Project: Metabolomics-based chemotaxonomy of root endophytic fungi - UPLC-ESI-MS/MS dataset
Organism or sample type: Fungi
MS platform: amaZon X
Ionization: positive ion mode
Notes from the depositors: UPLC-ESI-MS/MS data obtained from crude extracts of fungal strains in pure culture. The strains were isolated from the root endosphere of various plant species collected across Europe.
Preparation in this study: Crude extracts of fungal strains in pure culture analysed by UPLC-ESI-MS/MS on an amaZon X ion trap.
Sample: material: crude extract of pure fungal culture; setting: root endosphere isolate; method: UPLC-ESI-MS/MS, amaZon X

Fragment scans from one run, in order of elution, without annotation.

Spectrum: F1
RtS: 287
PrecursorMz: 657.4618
peaks:
  312.079: 6
  439.072: 6
  460.124: 8
  483.140: 8
  486.096: 5
  487.124: 6
  503.154: 5
  612.136: 5
  621.114: 28
  622.103: 18
  638.076: 13
  639.106: 100
  640.078: 42
  641.178: 8

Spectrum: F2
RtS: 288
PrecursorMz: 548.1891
peaks:
  476.028: 18
  486.090: 18
  488.027: 16
  500.996: 15
  503.013: 16
  503.235: 18
  504.065: 18
  505.007: 14
  519.071: 22
  528.791: 18
  529.067: 48
  529.979: 72
  531.054: 100
  532.064: 51

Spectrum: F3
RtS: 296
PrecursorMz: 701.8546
peaks:
  329.198: 6
  424.200: 6
  442.226: 10
  520.244: 9
  537.286: 10
  538.303: 5
  541.287: 4
  555.232: 10
  663.828: 4
  681.843: 100
  682.792: 34
  683.791: 61
  684.787: 20
  685.084: 4

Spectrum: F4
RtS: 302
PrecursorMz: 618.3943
peaks:
  453.120: 6
  454.144: 3
  481.149: 94
  482.125: 30
  483.116: 4
  488.108: 100
  489.067: 29
  490.139: 3

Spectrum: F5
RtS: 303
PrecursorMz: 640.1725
peaks:
  270.098: 18
  354.099: 24
  461.152: 72
  462.108: 25
  486.055: 24
  503.091: 27
  597.115: 18
  620.126: 20
  621.118: 100
  622.114: 96
  623.111: 80
  624.203: 21
  625.184: 45
  626.138: 18

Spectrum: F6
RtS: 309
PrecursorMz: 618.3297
peaks:
  297.106: 3
  298.077: 6
  315.087: 5
  357.108: 21
  358.117: 5
  453.120: 3
  480.130: 4
  481.146: 100
  482.135: 28
  483.172: 4
  488.122: 57
  489.076: 21
  490.089: 3
  602.090: 3

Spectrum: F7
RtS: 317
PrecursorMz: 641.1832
peaks:
  486.118: 13
  487.087: 3
  488.148: 12
  489.141: 3
  504.076: 5
  622.218: 2
  623.147: 100
  624.104: 38

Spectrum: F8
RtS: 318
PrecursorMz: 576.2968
peaks:
  294.050: 21
  375.899: 31
  424.157: 21
  515.036: 26
  517.087: 19
  519.194: 32
  531.096: 35
  532.057: 40
  534.072: 21
  545.053: 30
  557.067: 67
  558.095: 100
  559.084: 71
  560.072: 64

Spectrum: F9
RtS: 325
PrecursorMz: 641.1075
peaks:
  351.052: 9
  460.107: 9
  461.179: 5
  486.085: 26
  487.075: 10
  488.122: 27
  489.146: 5
  503.089: 8
  504.139: 11
  621.112: 28
  622.111: 25
  623.082: 100
  624.102: 38
  625.079: 8

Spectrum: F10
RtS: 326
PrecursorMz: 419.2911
peaks:
  257.144: 3
  306.007: 3
  307.030: 4
  323.101: 2
  324.071: 7
  325.013: 3
  362.098: 22
  363.082: 100
  364.077: 18
  365.072: 3
  375.098: 2
  401.145: 12
  402.105: 9
  403.019: 3

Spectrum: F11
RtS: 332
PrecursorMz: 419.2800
peaks:
  209.063: 19
  265.077: 14
  362.044: 22
  363.054: 100
  363.200: 14
  364.022: 21
  374.042: 15
  375.128: 24
  377.014: 16
  385.045: 12
  400.118: 33
  401.056: 57
  402.050: 43
  403.123: 22

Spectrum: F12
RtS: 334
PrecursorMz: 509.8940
peaks:
  203.023: 13
  353.037: 22
  355.081: 16
  409.019: 12
  448.056: 13
  462.109: 24
  463.104: 16
  464.022: 12
  467.143: 13
  478.134: 13
  490.150: 63
  491.094: 33
  492.096: 100
  493.086: 51

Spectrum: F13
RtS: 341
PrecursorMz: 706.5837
peaks:
  380.353: 5
  381.446: 2
  398.347: 36
  399.371: 17
  560.367: 100
  561.349: 68
  562.366: 12

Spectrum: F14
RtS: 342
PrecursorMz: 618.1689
peaks:
  325.070: 26
  350.988: 23
  357.121: 13
  455.144: 16
  456.014: 10
  462.138: 59
  463.100: 30
  481.089: 100
  482.113: 21
  488.117: 57
  599.194: 13
  600.024: 13
  601.030: 14
  602.115: 12

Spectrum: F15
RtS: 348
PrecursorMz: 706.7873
peaks:
  380.415: 3
  398.303: 44
  399.382: 13
  400.216: 7
  441.433: 3
  512.178: 4
  560.327: 100
  561.324: 73
  562.364: 26
  644.149: 3

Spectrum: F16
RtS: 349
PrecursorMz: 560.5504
peaks:
  209.115: 10
  367.350: 8
  380.274: 19
  381.246: 8
  398.295: 100
  399.273: 35
  478.835: 5
  511.038: 5
  514.115: 5
  516.071: 6
  541.082: 8
  542.101: 4
  543.073: 6
  544.003: 5

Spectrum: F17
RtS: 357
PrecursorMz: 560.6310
peaks:
  380.296: 48
  398.344: 100
  447.857: 32
  449.925: 33
  500.078: 34
  514.107: 30
  515.045: 38
  516.051: 28
  541.066: 86
  542.010: 52
  542.303: 45
  543.020: 83
  543.203: 25
  544.145: 84

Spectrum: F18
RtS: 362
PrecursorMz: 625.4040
peaks:
  200.989: 2
  272.081: 3
  364.096: 9
  460.143: 8
  462.198: 13
  463.101: 4
  488.092: 100
  489.090: 29
  490.109: 4

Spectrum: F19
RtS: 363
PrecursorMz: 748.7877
peaks:
  381.320: 14
  398.305: 46
  399.358: 23
  426.339: 13
  560.311: 100
  561.318: 56
  562.342: 21
  588.261: 53
  588.411: 20
  589.274: 35
  590.356: 17
  688.371: 95
  689.380: 72
  690.484: 16

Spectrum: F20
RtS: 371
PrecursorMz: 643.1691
peaks:
  312.159: 6
  338.197: 7
  345.139: 11
  417.102: 17
  462.129: 64
  463.126: 16
  526.109: 5
  597.039: 6
  608.014: 6
  623.070: 13
  624.124: 100
  625.134: 46
  626.125: 26
  641.192: 6

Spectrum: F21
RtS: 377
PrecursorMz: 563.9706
peaks:
  312.159: 8
  468.275: 7
  507.203: 5
  541.206: 11
  541.753: 8
  545.635: 5
  546.170: 8
  549.753: 59
  550.238: 27
  550.724: 8
  554.722: 100
  555.199: 63
  555.692: 28
  557.132: 7

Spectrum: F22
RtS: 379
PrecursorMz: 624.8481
peaks:
  351.065: 8
  364.103: 4
  460.178: 13
  461.156: 3
  462.166: 24
  463.170: 6
  486.130: 8
  487.212: 4
  488.125: 100
  489.078: 33
  504.088: 3
  605.129: 3
  606.152: 5
  606.975: 4

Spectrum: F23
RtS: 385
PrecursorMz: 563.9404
peaks:
  505.104: 22
  506.870: 23
  517.133: 36
  518.161: 23
  544.104: 71
  545.139: 63
  546.043: 77
  547.011: 55
  549.766: 59
  550.240: 55
  550.667: 42
  554.688: 100
  555.173: 94
  555.687: 26

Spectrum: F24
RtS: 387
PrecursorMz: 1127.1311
peaks:
  815.404: 37
  866.459: 32
  867.353: 22
  900.438: 21
  961.598: 19
  962.462: 22
  979.442: 52
  980.455: 57
  1090.599: 28
  1091.520: 28
  1107.202: 23
  1108.505: 100
  1109.476: 79
  1110.447: 27

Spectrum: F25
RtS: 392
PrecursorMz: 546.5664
peaks:
  217.974: 17
  303.991: 100
  318.023: 18
  360.000: 57
  361.038: 40
  386.012: 22
  387.077: 55
  404.050: 80
  405.046: 34
  443.100: 20
  446.048: 89
  447.067: 27
  460.094: 37
  461.099: 66

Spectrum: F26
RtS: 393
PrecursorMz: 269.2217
peaks:
  126.025: 8
  127.028: 37
  183.118: 100
  183.908: 16
  202.929: 7
  210.115: 16
  222.210: 8
  222.897: 10
  224.030: 9
  225.928: 7
  236.969: 7
  240.047: 9
  250.057: 7
  251.073: 6

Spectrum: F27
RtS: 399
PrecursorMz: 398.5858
peaks:
  119.075: 26
  128.113: 33
  142.046: 36
  145.092: 17
  147.145: 21
  157.144: 75
  159.201: 23
  171.117: 23
  175.096: 27
  197.157: 23
  253.146: 100
  327.296: 70
  382.288: 39
  383.307: 62

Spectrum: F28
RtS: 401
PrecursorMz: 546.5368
peaks:
  387.899: 29
  389.058: 100
  430.065: 29
  482.189: 28
  500.148: 28
  501.057: 48
  518.156: 32
  519.119: 49
  520.117: 31
  527.071: 93
  528.170: 75
  528.939: 82
  529.180: 38
  530.100: 69

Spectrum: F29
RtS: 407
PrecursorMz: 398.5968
peaks:
  159.089: 64
  213.184: 31
  253.117: 96
  310.020: 40
  327.299: 68
  352.036: 38
  353.034: 43
  354.156: 49
  368.281: 37
  379.018: 53
  380.075: 51
  381.105: 100
  382.259: 82
  383.197: 51

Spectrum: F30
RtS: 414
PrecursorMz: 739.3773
peaks:
  253.154: 23
  271.158: 28
  413.296: 23
  431.240: 21
  579.190: 20
  591.212: 18
  593.229: 34
  691.971: 18
  693.096: 19
  719.259: 29
  719.963: 17
  720.217: 22
  721.295: 100
  722.089: 29

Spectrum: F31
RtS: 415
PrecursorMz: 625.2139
peaks:
  233.086: 6
  299.126: 9
  307.017: 10
  325.097: 48
  351.021: 21
  352.067: 8
  462.126: 100
  463.188: 25
  488.105: 86
  489.107: 20
  581.992: 9
  607.042: 15
  608.097: 7
  609.119: 8

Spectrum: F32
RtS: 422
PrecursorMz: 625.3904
peaks:
  308.198: 42
  340.216: 100
  341.196: 15
  396.141: 9
  397.137: 30
  398.106: 7
  462.156: 13
  488.107: 24
  489.095: 12
  492.218: 8
  496.076: 23
  497.099: 12
  606.030: 7
  607.115: 9

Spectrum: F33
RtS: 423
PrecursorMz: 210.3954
peaks:
  133.146: 14
  147.115: 16
  149.084: 14
  165.196: 100
  191.053: 99

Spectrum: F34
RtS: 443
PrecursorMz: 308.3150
peaks:
  130.055: 24
  138.038: 34
  180.006: 100
  190.007: 10
  248.237: 5
  249.062: 5
  255.165: 5
  271.187: 7
  272.084: 6
  276.080: 4
  289.077: 28
  291.146: 5
  293.897: 4
  302.184: 5

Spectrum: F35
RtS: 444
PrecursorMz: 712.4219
peaks:
  213.115: 29
  256.219: 11
  296.186: 14
  314.102: 17
  411.144: 21
  429.165: 28
  482.139: 12
  692.204: 14
  693.094: 9
  694.349: 100
  695.312: 37
  696.707: 21
  701.287: 11
  702.158: 14

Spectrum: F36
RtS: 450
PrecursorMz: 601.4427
peaks:
  217.076: 18
  256.225: 29
  284.238: 39
  318.109: 95
  332.109: 84
  442.209: 33
  443.171: 13
  486.133: 62
  487.141: 22
  556.991: 13
  583.222: 100
  584.017: 24
  584.264: 21
  585.180: 18

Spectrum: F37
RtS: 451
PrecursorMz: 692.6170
peaks:
  524.300: 16
  527.253: 21
  541.287: 100
  542.294: 28
  555.297: 32
  556.232: 16
  557.715: 16
  564.699: 12
  598.240: 18
  640.286: 20
  654.346: 28
  655.321: 14
  683.266: 19
  683.740: 13

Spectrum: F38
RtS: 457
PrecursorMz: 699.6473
peaks:
  442.242: 14
  537.280: 9
  538.258: 15
  541.284: 29
  555.293: 100
  556.272: 27
  557.702: 13
  558.198: 12
  605.229: 15
  654.338: 44
  655.343: 14
  668.363: 11
  690.302: 16
  690.797: 9

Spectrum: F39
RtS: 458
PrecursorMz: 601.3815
peaks:
  203.065: 19
  256.171: 6
  282.168: 8
  300.090: 33
  318.073: 100
  319.022: 8
  399.179: 11
  400.185: 7
  458.188: 6
  486.199: 49
  487.243: 12
  582.220: 5
  583.249: 65
  584.240: 15

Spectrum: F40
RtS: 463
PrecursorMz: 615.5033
peaks:
  217.126: 24
  284.225: 9
  314.134: 12
  332.084: 100
  333.099: 10
  399.094: 7
  400.122: 7
  499.902: 7
  500.204: 42
  501.220: 19
  597.227: 96
  597.826: 5
  598.276: 32
  599.217: 6

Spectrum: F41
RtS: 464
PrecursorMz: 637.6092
peaks:
  195.050: 7
  239.057: 19
  337.040: 11
  349.245: 26
  354.102: 8
  421.218: 100
  422.204: 25
  494.310: 7
  509.225: 20
  522.272: 5
  593.207: 31
  594.205: 9
  619.243: 27
  620.222: 7

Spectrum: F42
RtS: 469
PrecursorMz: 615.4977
peaks:
  217.084: 22
  284.209: 10
  314.125: 18
  315.142: 4
  332.107: 100
  333.095: 10
  399.149: 14
  472.159: 5
  500.225: 61
  501.256: 17
  596.777: 6
  597.239: 97
  598.211: 28
  599.277: 13

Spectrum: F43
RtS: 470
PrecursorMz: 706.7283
peaks:
  442.296: 7
  520.245: 7
  537.272: 13
  538.284: 14
  555.281: 100
  556.236: 21
  564.702: 12
  565.224: 6
  612.245: 10
  612.707: 6
  650.385: 5
  668.326: 35
  669.339: 14
  697.293: 14

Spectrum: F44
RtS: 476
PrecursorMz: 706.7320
peaks:
  442.236: 13
  520.243: 9
  537.289: 13
  538.277: 12
  555.257: 100
  556.299: 41
  564.714: 18
  565.223: 9
  612.247: 11
  612.709: 9
  650.350: 8
  668.343: 42
  669.342: 16
  697.345: 9

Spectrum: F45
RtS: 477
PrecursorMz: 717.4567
peaks:
  442.237: 32
  557.271: 77
  558.328: 32
  575.248: 61
  576.217: 27
  577.186: 25
  616.140: 93
  617.133: 64
  670.362: 23
  688.264: 25
  699.274: 60
  706.298: 100
  706.802: 73
  707.336: 24

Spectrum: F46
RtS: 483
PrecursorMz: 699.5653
peaks:
  256.223: 13
  284.217: 16
  329.137: 17
  428.238: 100
  429.235: 22
  442.248: 52
  443.212: 13
  541.245: 44
  542.292: 11
  555.253: 12
  557.186: 14
  557.697: 31
  558.204: 12
  690.796: 14

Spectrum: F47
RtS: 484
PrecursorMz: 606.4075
peaks:
  256.183: 26
  284.128: 27
  355.292: 100
  356.186: 16
  464.727: 19
  466.138: 16
  502.178: 26
  548.735: 17
  561.126: 27
  584.180: 19
  590.228: 28
  597.231: 15
  597.689: 25
  598.166: 22

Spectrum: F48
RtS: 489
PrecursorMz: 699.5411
peaks:
  284.219: 15
  329.189: 23
  341.246: 50
  355.263: 12
  428.204: 61
  442.243: 100
  443.240: 20
  541.266: 35
  555.270: 43
  557.719: 17
  641.756: 23
  642.222: 21
  668.302: 12
  688.269: 13

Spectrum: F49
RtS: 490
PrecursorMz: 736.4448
peaks:
  294.141: 59
  308.131: 26
  338.150: 100
  339.171: 19
  352.120: 70
  421.185: 23
  427.174: 27
  436.118: 24
  608.185: 49
  692.333: 72
  710.435: 22
  718.338: 75
  718.744: 28
  719.281: 60

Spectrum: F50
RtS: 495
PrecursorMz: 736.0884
peaks:
  294.207: 10
  338.129: 16
  385.026: 9
  427.204: 28
  428.174: 10
  592.628: 13
  593.169: 10
  595.220: 10
  692.303: 11
  702.279: 13
  710.382: 26
  718.277: 17
  718.741: 100
  719.239: 39

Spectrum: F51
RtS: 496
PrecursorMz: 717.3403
peaks:
  329.075: 49
  442.234: 85
  555.264: 35
  576.219: 35
  600.191: 33
  608.218: 54
  608.752: 40
  617.231: 63
  617.691: 32
  618.212: 30
  702.221: 34
  708.299: 100
  708.715: 39
  709.305: 52

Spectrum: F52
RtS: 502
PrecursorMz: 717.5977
peaks:
  256.225: 8
  466.212: 11
  575.700: 14
  581.956: 10
  582.260: 44
  583.250: 14
  599.235: 27
  600.254: 100
  600.719: 11
  601.232: 23
  658.122: 15
  708.291: 24
  708.788: 28
  709.294: 18

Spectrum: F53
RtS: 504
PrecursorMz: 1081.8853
peaks:
  629.268: 6
  665.210: 5
  683.261: 23
  684.275: 6
  726.327: 5
  742.385: 8
  744.338: 100
  745.318: 24
  798.315: 62
  799.262: 22
  857.425: 17
  858.412: 8
  966.377: 25
  967.411: 6

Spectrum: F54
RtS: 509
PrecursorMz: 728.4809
peaks:
  330.241: 5
  427.167: 3
  445.202: 18
  446.175: 2
  500.263: 12
  501.200: 4
  595.269: 53
  596.259: 24
  613.267: 100
  613.529: 7
  613.735: 6
  614.193: 32
  614.602: 4
  710.311: 10

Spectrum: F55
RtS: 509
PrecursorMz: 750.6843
peaks:
  308.123: 69
  309.124: 10
  352.137: 100
  353.118: 13
  421.226: 18
  450.117: 23
  467.151: 15
  494.287: 18
  622.229: 38
  623.254: 9
  706.341: 33
  707.375: 15
  732.335: 47
  733.320: 14

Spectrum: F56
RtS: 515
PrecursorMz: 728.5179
peaks:
  312.181: 3
  330.201: 4
  427.217: 3
  445.217: 14
  482.268: 3
  500.237: 11
  595.303: 48
  596.242: 17
  613.265: 100
  613.684: 5
  614.184: 23
  614.541: 6
  710.361: 7
  717.263: 3

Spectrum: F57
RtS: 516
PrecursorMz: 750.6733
peaks:
  308.130: 56
  309.099: 13
  352.152: 100
  353.170: 16
  421.224: 18
  437.181: 36
  450.160: 37
  451.191: 9
  467.243: 16
  494.274: 12
  622.216: 25
  706.333: 44
  707.341: 16
  732.348: 31

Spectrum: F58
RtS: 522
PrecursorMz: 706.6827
peaks:
  256.164: 53
  284.206: 45
  442.201: 26
  482.231: 16
  555.286: 20
  556.223: 19
  557.227: 20
  564.713: 100
  565.215: 49
  565.733: 23
  697.323: 88
  697.797: 58
  698.270: 47
  698.779: 19

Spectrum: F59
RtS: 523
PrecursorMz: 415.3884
peaks:
  115.119: 3
  119.126: 22
  133.076: 5
  157.105: 2
  271.075: 3
  295.045: 14
  355.124: 2
  377.296: 11
  378.304: 15
  379.279: 2
  395.316: 54
  396.289: 100
  397.265: 20
  398.182: 5

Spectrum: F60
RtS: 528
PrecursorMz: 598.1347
peaks:
  256.251: 7
  284.173: 17
  310.182: 39
  338.168: 100
  339.150: 7
  482.116: 8
  482.334: 6
  485.150: 15
  526.225: 6
  526.728: 15
  540.202: 38
  540.683: 14
  575.629: 28
  576.171: 18
